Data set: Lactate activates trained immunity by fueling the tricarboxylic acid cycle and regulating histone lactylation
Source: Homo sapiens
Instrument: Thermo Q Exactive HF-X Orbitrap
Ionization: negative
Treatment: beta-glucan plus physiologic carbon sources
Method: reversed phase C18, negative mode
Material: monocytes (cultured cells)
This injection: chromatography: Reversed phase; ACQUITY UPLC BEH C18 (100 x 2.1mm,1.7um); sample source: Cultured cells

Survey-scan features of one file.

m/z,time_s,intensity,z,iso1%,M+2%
140.9862,806,4.9e4,-,-,-
292.8911,807,2.4e4,-,-,-
96.9696,808,7.1e4,-,-,-
140.9862,808,4.5e4,-,-,-
318.8479,808,2.2e4,-,-,-
315.8483,808,1.7e4,-,-,-
111.0200,809,3.4e4,-,-,-
154.9475,809,1.1e5,-,-,-
88.9880,810,8.1e4,-,-,-
96.9601,810,3.8e4,-,-,-
310.9018,810,1.7e4,-,-,-
146.9387,810,4.7e4,-,-,-
259.9203,810,9.7e3,-,-,-
235.9084,811,1.1e4,-,-,-
94.9806,812,1.1e5,-,-,-
75.0087,812,1.4e5,1,4,-
124.0074,813,1.1e4,-,-,-
231.9315,814,1.5e5,-,-,-
140.9862,814,4.9e4,-,-,-
101.0244,814,3.4e4,-,-,-
146.9613,814,6.5e4,-,-,-
187.9418,816,8.9e4,-,-,-
173.9575,816,5.2e4,1,15,-
396.8649,818,1.1e4,1,26,-
76.9700,818,1.7e4,-,-,-
187.9419,819,9.1e4,-,-,-
75.0087,819,1.2e5,1,2,-
124.0404,820,5.2e4,-,-,-
146.9613,821,6.7e4,1,5,-
111.0200,821,3.6e4,-,-,-
112.9857,822,6.1e4,-,-,-
154.9475,823,1.1e5,-,-,-
146.9387,823,5.4e4,-,-,-
240.8706,824,1.7e5,-,-,-
154.9475,824,1.1e5,-,-,-
88.9880,824,6.3e4,-,-,-
140.9862,826,4.7e4,-,-,-
112.0517,826,1.3e5,-,-,-
75.0087,826,1.2e5,-,-,-
88.9880,826,7.3e4,-,-,-
